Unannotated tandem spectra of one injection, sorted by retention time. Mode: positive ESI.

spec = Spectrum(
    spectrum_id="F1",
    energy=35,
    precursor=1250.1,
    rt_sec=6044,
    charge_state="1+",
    msms={743.1: 10, 744.3: 6, 981.6: 37, 995.6: 81, 996.9: 6, 1014.3: 4, 1233.8: 100, 1234.8: 32}
)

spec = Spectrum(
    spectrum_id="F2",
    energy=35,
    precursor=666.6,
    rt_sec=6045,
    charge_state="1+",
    msms={283.3: 27, 310.3: 17, 311.2: 60, 312.3: 18, 591.4: 16, 600.9: 20, 619.4: 36, 622.8: 26, 650.5: 100, 651.4: 74}
)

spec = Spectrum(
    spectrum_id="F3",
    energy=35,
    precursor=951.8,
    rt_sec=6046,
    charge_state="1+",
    msms={431.1: 16, 697.6: 6, 701.5: 10, 933.3: 7, 935.8: 100, 951.7: 7}
)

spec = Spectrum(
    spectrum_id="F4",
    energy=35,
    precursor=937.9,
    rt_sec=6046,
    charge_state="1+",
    msms={415.1: 15, 417.1: 100, 431.2: 26, 435.3: 19, 686.0: 27, 822.9: 21, 847.1: 20, 879.5: 13, 921.3: 12, 937.5: 57}
)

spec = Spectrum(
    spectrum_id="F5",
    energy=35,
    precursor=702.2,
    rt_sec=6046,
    msms={341.0: 29, 355.0: 35, 371.2: 37, 429.1: 85, 445.0: 53, 503.3: 85, 666.7: 63, 683.4: 87, 684.5: 68, 685.4: 100}
)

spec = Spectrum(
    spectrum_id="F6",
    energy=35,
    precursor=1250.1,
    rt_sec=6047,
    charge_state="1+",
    msms={743.3: 24, 981.5: 30, 982.7: 4, 995.6: 59, 996.5: 5, 1013.6: 8, 1233.8: 100, 1234.8: 20}
)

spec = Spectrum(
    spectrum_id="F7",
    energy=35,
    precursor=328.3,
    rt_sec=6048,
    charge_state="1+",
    msms={250.3: 6, 282.3: 100, 310.2: 56}
)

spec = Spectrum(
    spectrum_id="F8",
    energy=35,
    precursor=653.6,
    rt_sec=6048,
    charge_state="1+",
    msms={200.9: 22, 355.1: 32, 383.2: 94, 384.3: 65, 401.3: 32, 402.4: 22, 605.1: 25, 635.5: 22, 636.5: 100, 637.2: 29}
)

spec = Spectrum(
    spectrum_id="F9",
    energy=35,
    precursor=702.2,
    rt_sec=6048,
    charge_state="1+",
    msms={355.1: 33, 371.1: 53, 429.0: 78, 444.9: 59, 503.2: 100, 665.9: 60, 666.7: 93, 683.4: 83, 684.5: 96, 685.4: 97}
)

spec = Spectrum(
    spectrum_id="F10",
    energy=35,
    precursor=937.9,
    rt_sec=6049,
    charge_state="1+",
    msms={417.1: 100, 418.1: 58, 429.0: 20, 431.0: 80, 435.1: 28, 641.1: 20, 685.4: 66, 893.8: 21, 911.5: 23, 923.0: 34}
)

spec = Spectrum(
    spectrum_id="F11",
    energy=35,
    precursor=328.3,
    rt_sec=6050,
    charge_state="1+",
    msms={250.2: 5, 282.3: 100, 292.2: 5, 310.2: 43}
)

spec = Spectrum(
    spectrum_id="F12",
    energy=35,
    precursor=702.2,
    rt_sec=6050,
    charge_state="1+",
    msms={281.1: 37, 341.2: 52, 355.0: 50, 371.0: 61, 429.0: 100, 445.0: 60, 666.6: 73, 683.5: 58, 684.6: 59, 685.3: 70}
)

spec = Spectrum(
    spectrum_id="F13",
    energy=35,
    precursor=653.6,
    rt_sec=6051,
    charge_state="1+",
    msms={201.0: 21, 369.5: 17, 383.3: 80, 384.3: 32, 389.1: 18, 401.2: 34, 402.2: 23, 605.3: 25, 635.7: 26, 636.5: 100}
)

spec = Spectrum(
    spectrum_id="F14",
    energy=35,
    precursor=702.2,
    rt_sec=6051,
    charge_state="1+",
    msms={356.0: 22, 429.0: 38, 430.0: 23, 444.8: 21, 503.2: 75, 653.1: 32, 666.6: 31, 667.6: 45, 684.6: 45, 685.3: 100}
)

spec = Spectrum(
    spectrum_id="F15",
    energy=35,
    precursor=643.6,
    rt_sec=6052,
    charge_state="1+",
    msms={308.4: 6, 335.3: 100, 336.4: 44, 597.8: 5, 625.4: 22, 626.3: 4}
)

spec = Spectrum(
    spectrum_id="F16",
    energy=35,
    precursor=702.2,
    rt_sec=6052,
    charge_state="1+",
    msms={370.9: 16, 372.0: 19, 429.1: 21, 430.0: 27, 444.9: 16, 446.0: 18, 503.3: 36, 653.6: 22, 667.7: 27, 685.2: 100}
)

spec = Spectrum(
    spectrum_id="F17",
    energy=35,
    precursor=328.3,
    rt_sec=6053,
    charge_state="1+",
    msms={250.3: 7, 282.3: 100, 292.3: 5, 310.2: 48}
)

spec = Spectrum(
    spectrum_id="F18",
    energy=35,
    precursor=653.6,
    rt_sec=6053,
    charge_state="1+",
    msms={341.1: 17, 355.3: 21, 383.3: 85, 384.3: 40, 389.2: 21, 401.1: 40, 402.2: 32, 635.5: 39, 636.5: 100, 637.4: 18}
)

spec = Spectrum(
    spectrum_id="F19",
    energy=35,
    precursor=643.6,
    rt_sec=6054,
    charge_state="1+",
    msms={308.3: 10, 335.3: 100, 336.3: 46, 612.4: 4, 625.4: 15}
)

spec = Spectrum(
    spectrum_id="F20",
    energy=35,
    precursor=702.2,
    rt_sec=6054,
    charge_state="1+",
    msms={341.1: 19, 370.9: 21, 429.0: 38, 430.0: 24, 445.0: 26, 445.9: 36, 503.3: 41, 667.5: 43, 684.7: 100, 685.4: 71}
)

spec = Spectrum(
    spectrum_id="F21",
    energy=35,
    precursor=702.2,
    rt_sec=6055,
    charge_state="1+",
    msms={327.2: 28, 401.2: 37, 429.2: 32, 430.6: 51, 447.0: 51, 527.3: 30, 654.3: 30, 668.5: 73, 685.4: 51, 686.4: 100}
)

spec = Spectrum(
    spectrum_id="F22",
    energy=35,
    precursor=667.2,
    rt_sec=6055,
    msms={310.5: 20, 311.3: 99, 312.2: 16, 417.4: 16, 610.2: 23, 620.9: 27, 625.3: 42, 631.3: 17, 648.5: 100, 649.5: 37}
)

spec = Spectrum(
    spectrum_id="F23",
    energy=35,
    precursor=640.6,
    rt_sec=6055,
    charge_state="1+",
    msms={282.3: 100, 333.3: 30, 371.2: 17, 389.3: 35, 390.3: 36, 407.1: 29, 594.6: 81, 612.6: 27, 621.5: 47, 622.5: 60}
)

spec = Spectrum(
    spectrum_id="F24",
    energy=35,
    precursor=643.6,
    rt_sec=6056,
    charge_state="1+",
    msms={308.3: 7, 335.3: 100, 336.4: 35, 355.2: 5, 555.1: 4, 594.2: 5, 597.6: 5, 607.2: 9, 625.4: 24, 626.5: 6}
)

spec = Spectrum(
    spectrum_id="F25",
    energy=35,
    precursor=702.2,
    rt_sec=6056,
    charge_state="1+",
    msms={372.3: 27, 430.2: 66, 431.1: 53, 446.7: 29, 503.3: 45, 527.4: 49, 667.6: 34, 668.8: 39, 685.4: 70, 686.4: 100}
)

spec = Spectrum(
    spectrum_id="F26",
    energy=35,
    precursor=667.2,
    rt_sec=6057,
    msms={311.2: 100, 312.3: 10, 610.1: 17, 617.4: 18, 621.5: 11, 625.4: 46, 635.5: 11, 643.2: 18, 648.5: 62, 649.7: 49}
)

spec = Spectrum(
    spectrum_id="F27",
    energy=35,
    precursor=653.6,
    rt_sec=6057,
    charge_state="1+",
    msms={201.0: 13, 215.0: 14, 233.1: 12, 355.3: 17, 369.4: 11, 383.3: 85, 389.3: 20, 401.2: 28, 634.8: 75, 635.6: 100}
)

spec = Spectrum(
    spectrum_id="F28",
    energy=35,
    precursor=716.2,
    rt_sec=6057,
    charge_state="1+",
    msms={222.9: 11, 267.0: 20, 281.0: 24, 297.1: 10, 341.0: 39, 355.0: 41, 370.9: 51, 429.0: 100, 445.0: 64, 697.5: 12}
)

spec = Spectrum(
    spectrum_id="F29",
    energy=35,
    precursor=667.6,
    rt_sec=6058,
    msms={311.3: 67, 312.2: 11, 341.0: 13, 388.9: 11, 429.1: 33, 467.5: 9, 600.6: 10, 617.4: 9, 631.3: 13, 649.5: 100}
)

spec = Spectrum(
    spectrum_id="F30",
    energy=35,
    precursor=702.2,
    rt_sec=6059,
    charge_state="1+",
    msms={373.1: 46, 429.1: 41, 430.3: 64, 431.1: 78, 445.0: 49, 504.4: 35, 668.2: 100, 668.9: 61, 685.5: 80, 686.5: 70}
)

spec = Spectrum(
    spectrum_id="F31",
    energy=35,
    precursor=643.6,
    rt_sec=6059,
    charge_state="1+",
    msms={308.6: 12, 327.4: 13, 335.5: 69, 336.3: 100, 337.4: 23, 434.2: 10, 577.2: 12, 612.7: 12, 626.6: 37, 627.4: 31}
)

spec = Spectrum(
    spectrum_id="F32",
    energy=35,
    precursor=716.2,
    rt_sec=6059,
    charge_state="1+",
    msms={267.0: 27, 281.1: 24, 296.9: 12, 341.0: 36, 355.1: 40, 371.0: 52, 429.0: 100, 444.9: 65, 518.9: 11, 697.3: 12}
)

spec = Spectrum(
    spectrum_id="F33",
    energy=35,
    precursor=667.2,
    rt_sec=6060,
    msms={311.3: 100, 312.5: 16, 563.1: 18, 599.4: 22, 610.4: 18, 617.2: 47, 621.6: 17, 625.4: 70, 648.5: 70, 649.4: 79}
)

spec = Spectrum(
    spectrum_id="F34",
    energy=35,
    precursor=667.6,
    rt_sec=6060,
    msms={311.4: 61, 341.0: 23, 389.3: 26, 407.0: 17, 429.0: 100, 611.5: 13, 631.4: 17, 648.9: 26, 649.6: 59, 650.9: 16}
)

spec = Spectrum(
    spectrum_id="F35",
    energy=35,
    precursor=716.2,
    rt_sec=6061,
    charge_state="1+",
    msms={223.1: 9, 267.1: 23, 281.1: 17, 296.9: 13, 341.0: 40, 355.1: 36, 371.0: 44, 429.0: 100, 445.0: 67, 697.4: 8}
)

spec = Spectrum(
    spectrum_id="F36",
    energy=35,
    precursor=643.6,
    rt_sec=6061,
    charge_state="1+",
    msms={335.3: 90, 336.4: 92, 337.4: 46, 338.4: 31, 341.3: 34, 595.8: 31, 609.1: 27, 613.2: 28, 626.5: 100, 627.3: 27}
)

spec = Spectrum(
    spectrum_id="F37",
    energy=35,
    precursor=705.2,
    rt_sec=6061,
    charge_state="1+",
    msms={201.1: 30, 327.2: 50, 401.1: 24, 432.0: 54, 527.4: 100, 528.4: 33, 655.0: 38, 669.7: 45, 686.5: 86, 687.2: 63}
)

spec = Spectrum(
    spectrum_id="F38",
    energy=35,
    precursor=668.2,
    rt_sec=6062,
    msms={311.4: 45, 312.3: 25, 389.2: 40, 415.4: 16, 435.2: 13, 461.4: 14, 597.3: 25, 639.5: 15, 649.5: 100, 650.4: 29}
)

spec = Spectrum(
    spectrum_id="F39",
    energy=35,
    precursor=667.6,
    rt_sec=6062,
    msms={311.3: 100, 312.4: 18, 341.1: 32, 371.0: 14, 389.3: 33, 417.3: 15, 429.1: 90, 639.5: 16, 648.9: 38, 649.6: 57}
)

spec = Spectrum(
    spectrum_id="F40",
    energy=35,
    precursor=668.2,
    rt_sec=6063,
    msms={311.3: 61, 389.3: 40, 415.3: 23, 417.3: 33, 622.4: 20, 631.3: 20, 632.2: 14, 636.3: 16, 649.5: 100, 650.3: 39}
)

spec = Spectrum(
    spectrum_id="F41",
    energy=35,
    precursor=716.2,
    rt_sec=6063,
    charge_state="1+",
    msms={267.0: 23, 281.0: 22, 297.0: 14, 341.1: 39, 355.0: 46, 370.9: 50, 429.0: 100, 430.0: 25, 444.9: 73, 446.0: 18}
)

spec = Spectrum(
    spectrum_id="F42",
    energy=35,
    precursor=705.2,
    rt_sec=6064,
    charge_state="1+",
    msms={327.2: 29, 341.1: 22, 401.3: 94, 527.3: 100, 528.2: 23, 655.4: 27, 668.2: 28, 686.6: 77, 687.4: 41, 688.0: 19}
)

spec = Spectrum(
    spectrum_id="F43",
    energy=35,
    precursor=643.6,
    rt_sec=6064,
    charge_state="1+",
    msms={335.4: 81, 336.4: 100, 337.4: 10, 341.3: 11, 459.3: 12, 577.5: 10, 595.2: 18, 608.3: 25, 626.4: 30, 627.1: 39}
)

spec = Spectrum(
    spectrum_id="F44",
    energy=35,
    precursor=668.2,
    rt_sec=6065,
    msms={283.4: 30, 311.4: 41, 312.5: 13, 389.3: 24, 415.3: 13, 417.2: 12, 597.2: 13, 621.5: 14, 649.5: 100, 650.6: 37}
)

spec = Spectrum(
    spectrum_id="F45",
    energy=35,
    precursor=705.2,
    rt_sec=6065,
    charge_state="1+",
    msms={327.3: 33, 401.2: 75, 505.3: 22, 527.3: 100, 528.3: 36, 529.2: 18, 655.4: 18, 669.9: 22, 686.6: 76, 687.6: 38}
)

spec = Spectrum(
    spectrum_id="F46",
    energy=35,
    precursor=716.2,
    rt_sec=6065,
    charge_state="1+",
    msms={267.0: 25, 281.0: 24, 296.9: 18, 340.9: 39, 355.0: 42, 370.9: 55, 429.0: 100, 430.1: 25, 444.9: 67, 446.0: 17}
)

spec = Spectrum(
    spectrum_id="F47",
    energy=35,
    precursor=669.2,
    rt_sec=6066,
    msms={283.2: 45, 310.4: 62, 311.5: 79, 458.5: 26, 601.3: 35, 622.7: 39, 632.6: 29, 637.3: 37, 650.5: 100, 651.4: 65}
)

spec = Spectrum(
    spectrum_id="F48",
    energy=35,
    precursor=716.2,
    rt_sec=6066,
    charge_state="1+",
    msms={341.0: 36, 355.2: 42, 370.9: 49, 372.0: 37, 429.0: 66, 430.0: 100, 431.1: 52, 445.0: 34, 446.0: 60, 447.1: 33}
)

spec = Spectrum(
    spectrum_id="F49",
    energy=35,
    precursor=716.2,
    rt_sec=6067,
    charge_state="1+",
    msms={267.0: 19, 281.0: 27, 296.9: 13, 341.0: 35, 355.0: 48, 370.9: 53, 428.9: 100, 430.0: 22, 444.9: 69, 445.9: 17}
)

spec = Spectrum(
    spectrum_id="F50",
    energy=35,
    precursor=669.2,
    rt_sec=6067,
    msms={283.2: 23, 311.2: 34, 415.4: 17, 469.3: 18, 619.2: 32, 622.6: 41, 623.5: 16, 637.7: 19, 650.7: 100, 651.7: 33}
)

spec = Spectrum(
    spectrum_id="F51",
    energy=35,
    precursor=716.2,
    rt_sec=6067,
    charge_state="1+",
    msms={267.0: 37, 341.0: 40, 370.9: 53, 372.0: 52, 429.0: 83, 430.0: 100, 431.0: 65, 444.9: 51, 445.9: 73, 447.0: 41}
)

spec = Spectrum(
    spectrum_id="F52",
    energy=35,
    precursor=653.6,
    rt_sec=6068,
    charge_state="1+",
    msms={201.0: 16, 355.3: 12, 371.3: 16, 383.2: 78, 389.3: 13, 401.2: 26, 439.3: 12, 599.4: 12, 634.8: 39, 635.5: 100}
)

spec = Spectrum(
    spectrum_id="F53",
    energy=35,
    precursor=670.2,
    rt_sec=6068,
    msms={283.5: 27, 310.2: 16, 391.3: 15, 599.0: 35, 623.6: 36, 634.3: 15, 637.6: 35, 651.4: 100, 652.5: 71, 661.9: 16}
)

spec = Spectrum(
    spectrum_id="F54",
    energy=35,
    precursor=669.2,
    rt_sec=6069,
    msms={282.9: 32, 283.9: 20, 310.2: 30, 311.3: 54, 312.4: 17, 435.7: 24, 619.4: 23, 622.6: 50, 650.5: 100, 651.3: 62}
)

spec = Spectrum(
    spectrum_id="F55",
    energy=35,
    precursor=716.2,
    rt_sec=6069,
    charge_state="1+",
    msms={341.0: 45, 356.0: 43, 370.9: 43, 372.0: 48, 429.0: 75, 430.0: 100, 431.1: 58, 444.9: 56, 445.9: 77, 447.0: 38}
)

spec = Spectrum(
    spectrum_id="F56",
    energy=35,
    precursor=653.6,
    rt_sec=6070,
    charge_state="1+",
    msms={201.0: 14, 215.1: 12, 355.3: 21, 369.3: 14, 383.3: 74, 389.2: 18, 401.1: 29, 439.4: 19, 634.7: 36, 635.5: 100}
)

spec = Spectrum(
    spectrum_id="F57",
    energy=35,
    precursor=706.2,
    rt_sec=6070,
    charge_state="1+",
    msms={327.1: 27, 327.8: 18, 433.2: 24, 527.3: 24, 528.2: 27, 557.6: 18, 602.5: 18, 645.3: 22, 660.4: 28, 687.5: 100}
)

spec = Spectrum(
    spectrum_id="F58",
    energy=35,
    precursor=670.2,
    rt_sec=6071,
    msms={282.8: 22, 283.5: 19, 311.2: 42, 312.4: 18, 602.4: 20, 623.7: 41, 637.8: 18, 651.5: 100, 652.4: 49, 661.6: 31}
)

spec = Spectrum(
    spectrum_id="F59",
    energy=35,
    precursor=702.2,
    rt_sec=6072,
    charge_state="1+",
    msms={266.9: 16, 281.0: 19, 296.9: 12, 341.1: 24, 355.1: 27, 370.9: 34, 429.1: 100, 445.0: 70, 666.7: 64, 684.2: 12}
)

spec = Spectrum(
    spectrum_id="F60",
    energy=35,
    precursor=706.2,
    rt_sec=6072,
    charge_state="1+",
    msms={327.2: 13, 402.1: 9, 418.3: 10, 447.8: 13, 528.2: 17, 542.5: 10, 587.4: 12, 660.0: 9, 687.5: 100, 688.5: 22}
)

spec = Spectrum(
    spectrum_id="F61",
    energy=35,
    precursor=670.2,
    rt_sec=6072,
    msms={284.3: 14, 311.9: 14, 599.3: 14, 602.4: 19, 613.3: 25, 620.3: 12, 623.7: 18, 637.7: 16, 651.3: 100, 652.5: 78}
)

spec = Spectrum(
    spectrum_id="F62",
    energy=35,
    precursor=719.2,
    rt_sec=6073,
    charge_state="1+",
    msms={343.1: 34, 357.0: 40, 370.9: 35, 373.0: 52, 429.1: 47, 430.1: 70, 431.0: 100, 432.0: 51, 446.1: 38, 447.0: 56}
)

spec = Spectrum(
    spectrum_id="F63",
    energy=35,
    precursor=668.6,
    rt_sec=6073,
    msms={283.3: 21, 311.4: 45, 312.5: 36, 390.2: 23, 429.0: 68, 430.0: 32, 601.4: 49, 619.3: 32, 650.4: 100, 651.4: 40}
)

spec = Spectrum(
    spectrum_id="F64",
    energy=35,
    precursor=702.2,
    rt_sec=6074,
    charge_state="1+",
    msms={267.0: 13, 281.1: 15, 297.0: 11, 341.1: 26, 355.1: 30, 371.0: 31, 429.0: 100, 444.9: 64, 666.7: 52, 683.6: 15}
)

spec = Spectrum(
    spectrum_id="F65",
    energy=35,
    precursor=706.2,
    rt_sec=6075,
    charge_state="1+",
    msms={281.3: 15, 327.3: 33, 429.1: 17, 528.3: 40, 656.4: 23, 657.2: 15, 661.6: 17, 670.6: 19, 687.5: 100, 688.5: 22}
)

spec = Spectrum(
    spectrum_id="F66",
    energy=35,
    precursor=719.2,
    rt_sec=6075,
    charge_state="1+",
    msms={343.1: 30, 357.2: 31, 370.9: 29, 372.9: 39, 428.9: 41, 430.0: 41, 431.0: 100, 432.0: 40, 446.0: 41, 446.9: 57}
)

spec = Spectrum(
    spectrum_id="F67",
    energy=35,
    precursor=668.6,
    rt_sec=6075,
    msms={283.4: 24, 311.4: 100, 312.4: 22, 429.0: 25, 430.0: 46, 597.8: 26, 601.5: 26, 622.8: 34, 649.9: 23, 650.8: 97}
)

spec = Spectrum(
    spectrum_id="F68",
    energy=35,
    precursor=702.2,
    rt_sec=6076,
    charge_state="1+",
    msms={267.0: 18, 281.1: 23, 341.0: 39, 355.0: 38, 370.9: 45, 429.1: 100, 445.0: 86, 665.8: 15, 666.6: 56, 683.4: 15}
)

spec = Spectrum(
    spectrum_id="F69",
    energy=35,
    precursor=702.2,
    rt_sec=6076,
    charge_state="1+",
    msms={355.2: 36, 372.0: 42, 428.9: 49, 430.0: 70, 445.9: 31, 666.9: 60, 667.7: 41, 684.4: 87, 685.3: 100, 686.2: 42}
)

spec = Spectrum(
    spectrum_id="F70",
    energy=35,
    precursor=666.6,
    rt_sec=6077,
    msms={311.3: 96, 553.5: 14, 576.5: 11, 599.5: 21, 610.0: 14, 617.5: 23, 635.4: 15, 647.6: 13, 648.5: 100, 649.5: 36}
)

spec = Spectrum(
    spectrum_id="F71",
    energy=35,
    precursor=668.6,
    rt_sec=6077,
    msms={283.4: 21, 311.2: 42, 312.4: 34, 430.1: 17, 579.8: 17, 619.6: 17, 622.5: 20, 626.6: 27, 650.4: 100, 651.4: 42}
)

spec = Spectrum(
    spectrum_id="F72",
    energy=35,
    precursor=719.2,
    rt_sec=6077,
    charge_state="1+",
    msms={371.0: 44, 372.0: 44, 373.1: 45, 429.0: 38, 430.0: 55, 431.0: 100, 432.1: 46, 445.9: 53, 446.9: 62, 448.0: 40}
)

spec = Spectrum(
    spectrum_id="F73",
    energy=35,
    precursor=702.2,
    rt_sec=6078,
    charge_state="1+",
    msms={371.0: 30, 429.1: 100, 430.1: 65, 445.0: 51, 445.9: 55, 653.5: 67, 666.7: 47, 667.7: 56, 684.4: 57, 685.3: 96}
)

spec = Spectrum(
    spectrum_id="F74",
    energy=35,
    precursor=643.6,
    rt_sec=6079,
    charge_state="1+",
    msms={308.1: 10, 335.4: 100, 336.4: 45, 355.8: 6, 370.9: 7, 371.9: 9, 597.5: 5, 624.6: 6, 625.6: 18, 626.2: 5}
)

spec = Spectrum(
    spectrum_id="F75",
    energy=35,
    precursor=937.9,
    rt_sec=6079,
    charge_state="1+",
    msms={417.1: 100, 431.1: 35, 435.2: 14, 449.2: 8, 458.3: 8, 683.5: 8, 685.6: 14, 686.9: 9, 919.8: 14, 937.7: 26}
)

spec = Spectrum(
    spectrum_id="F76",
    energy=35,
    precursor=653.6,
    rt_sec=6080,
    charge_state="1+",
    msms={201.0: 22, 215.1: 14, 355.2: 20, 369.3: 13, 383.2: 100, 384.3: 56, 389.3: 22, 401.3: 31, 635.7: 31, 636.5: 56}
)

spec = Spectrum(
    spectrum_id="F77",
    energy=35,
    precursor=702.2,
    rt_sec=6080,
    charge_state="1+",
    msms={341.0: 38, 342.1: 30, 355.2: 31, 429.0: 40, 430.1: 55, 445.0: 64, 446.0: 44, 667.7: 43, 684.5: 61, 685.5: 100}
)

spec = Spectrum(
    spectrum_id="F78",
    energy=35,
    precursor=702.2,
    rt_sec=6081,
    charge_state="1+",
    msms={327.3: 23, 341.1: 31, 357.0: 46, 372.8: 21, 429.0: 49, 431.0: 68, 527.2: 47, 668.6: 56, 685.3: 100, 686.4: 54}
)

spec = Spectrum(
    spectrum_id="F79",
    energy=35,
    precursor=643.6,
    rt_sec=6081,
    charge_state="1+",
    msms={308.3: 12, 335.4: 100, 336.4: 47, 372.0: 6, 585.6: 10, 597.2: 7, 607.2: 6, 625.1: 6, 625.7: 19, 643.5: 6}
)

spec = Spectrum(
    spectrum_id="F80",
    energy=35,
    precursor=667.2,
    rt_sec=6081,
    msms={311.3: 100, 312.3: 24, 610.4: 26, 617.3: 27, 620.5: 21, 625.4: 88, 630.6: 37, 642.6: 25, 648.5: 87, 649.5: 91}
)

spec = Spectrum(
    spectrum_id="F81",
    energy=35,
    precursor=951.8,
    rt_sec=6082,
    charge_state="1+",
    msms={431.1: 11, 449.2: 7, 697.6: 6, 701.4: 9, 933.7: 9, 935.7: 100, 936.4: 4}
)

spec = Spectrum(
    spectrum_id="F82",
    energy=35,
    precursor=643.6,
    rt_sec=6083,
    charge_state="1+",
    msms={308.4: 7, 335.4: 100, 336.5: 39, 597.5: 7, 607.1: 4, 624.5: 5, 625.5: 14}
)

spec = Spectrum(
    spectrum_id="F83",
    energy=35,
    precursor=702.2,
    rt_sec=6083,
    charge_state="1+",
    msms={327.3: 27, 371.3: 26, 429.2: 31, 431.1: 46, 447.0: 40, 527.3: 35, 667.6: 43, 668.7: 56, 685.6: 100, 686.5: 48}
)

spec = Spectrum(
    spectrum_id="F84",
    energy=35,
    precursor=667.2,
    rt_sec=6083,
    msms={311.3: 98, 336.3: 12, 599.4: 37, 610.1: 12, 617.3: 21, 625.3: 69, 630.6: 16, 642.6: 25, 648.5: 100, 649.5: 75}
)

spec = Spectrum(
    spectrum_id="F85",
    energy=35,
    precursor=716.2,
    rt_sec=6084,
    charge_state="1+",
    msms={223.0: 15, 267.0: 24, 281.1: 25, 297.0: 14, 341.0: 44, 355.1: 44, 371.0: 54, 429.0: 100, 444.9: 69, 697.2: 12}
)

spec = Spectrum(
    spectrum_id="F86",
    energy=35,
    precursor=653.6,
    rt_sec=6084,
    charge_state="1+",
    msms={201.0: 28, 355.2: 19, 383.3: 100, 384.4: 30, 389.3: 14, 401.1: 26, 402.1: 12, 635.5: 24, 636.6: 57, 637.5: 12}
)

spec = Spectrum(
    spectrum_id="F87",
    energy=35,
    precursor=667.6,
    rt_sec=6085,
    msms={311.4: 87, 312.3: 18, 337.3: 20, 341.0: 30, 389.3: 38, 428.9: 51, 597.5: 24, 648.9: 28, 649.6: 100, 650.5: 22}
)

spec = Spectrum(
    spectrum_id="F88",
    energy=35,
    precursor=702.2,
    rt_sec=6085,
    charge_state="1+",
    msms={340.8: 30, 429.0: 31, 431.0: 65, 445.0: 36, 446.0: 30, 447.0: 54, 527.3: 38, 668.1: 39, 685.4: 100, 686.2: 59}
)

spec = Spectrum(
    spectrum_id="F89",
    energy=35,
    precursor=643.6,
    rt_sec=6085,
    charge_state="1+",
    msms={308.2: 15, 335.4: 100, 336.4: 66, 337.5: 32, 341.3: 19, 595.2: 15, 608.4: 10, 613.1: 8, 626.7: 28, 627.4: 22}
)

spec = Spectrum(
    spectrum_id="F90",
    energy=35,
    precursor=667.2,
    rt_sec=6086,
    msms={311.3: 80, 312.3: 31, 498.4: 15, 610.3: 14, 617.0: 17, 625.5: 83, 635.5: 19, 643.1: 38, 648.5: 100, 649.6: 44}
)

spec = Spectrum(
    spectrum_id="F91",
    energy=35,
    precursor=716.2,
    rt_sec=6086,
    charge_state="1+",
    msms={267.0: 22, 281.0: 18, 296.9: 13, 341.1: 54, 355.1: 35, 370.9: 61, 429.0: 100, 444.9: 80, 666.7: 13, 697.4: 16}
)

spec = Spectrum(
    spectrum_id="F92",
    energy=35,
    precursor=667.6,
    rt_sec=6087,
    msms={311.4: 79, 312.6: 21, 387.1: 16, 389.2: 16, 415.1: 20, 429.1: 39, 631.8: 17, 648.7: 56, 649.6: 100, 650.6: 14}
)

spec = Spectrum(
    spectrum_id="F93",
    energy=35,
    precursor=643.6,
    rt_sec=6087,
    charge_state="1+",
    msms={309.3: 11, 335.3: 100, 336.3: 61, 337.5: 31, 341.3: 14, 500.3: 13, 595.0: 11, 598.7: 11, 626.5: 45, 627.1: 53}
)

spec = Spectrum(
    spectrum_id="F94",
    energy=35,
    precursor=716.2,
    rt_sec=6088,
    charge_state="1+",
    msms={250.9: 12, 267.0: 21, 281.1: 23, 341.0: 52, 355.1: 56, 371.0: 62, 429.0: 100, 444.9: 61, 697.4: 17, 699.8: 11}
)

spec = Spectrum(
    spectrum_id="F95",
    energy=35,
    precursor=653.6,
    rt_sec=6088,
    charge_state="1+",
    msms={201.0: 22, 215.1: 20, 355.2: 21, 369.3: 13, 383.3: 100, 384.3: 37, 389.1: 21, 401.4: 26, 635.6: 20, 636.5: 44}
)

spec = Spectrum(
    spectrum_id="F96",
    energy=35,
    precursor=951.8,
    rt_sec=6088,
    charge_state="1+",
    msms={431.1: 15, 447.3: 5, 449.3: 5, 701.4: 11, 933.4: 5, 935.7: 100, 951.8: 8}
)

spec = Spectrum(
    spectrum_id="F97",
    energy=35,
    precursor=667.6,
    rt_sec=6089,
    msms={311.4: 47, 312.3: 24, 389.3: 40, 407.0: 15, 415.3: 12, 428.9: 23, 618.1: 9, 631.4: 8, 639.6: 9, 649.4: 100}
)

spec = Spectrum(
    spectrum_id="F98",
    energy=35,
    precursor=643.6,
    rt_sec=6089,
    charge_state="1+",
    msms={309.3: 15, 327.3: 14, 335.4: 95, 336.4: 100, 337.4: 31, 410.8: 14, 577.3: 17, 613.0: 14, 626.5: 60, 627.6: 34}
)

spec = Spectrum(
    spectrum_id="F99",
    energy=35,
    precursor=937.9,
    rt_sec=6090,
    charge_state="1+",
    msms={339.2: 6, 417.1: 100, 431.1: 49, 433.6: 9, 435.0: 20, 685.5: 10, 705.7: 7, 905.0: 6, 919.7: 17, 937.7: 12}
)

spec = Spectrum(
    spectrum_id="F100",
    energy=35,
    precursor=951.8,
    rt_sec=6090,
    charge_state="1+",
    msms={431.0: 14, 683.1: 5, 697.5: 9, 701.4: 9, 935.7: 100, 951.9: 6}
)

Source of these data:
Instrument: LTQ-FT (Thermo Fisher Scientific)
This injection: blank or medium control
Data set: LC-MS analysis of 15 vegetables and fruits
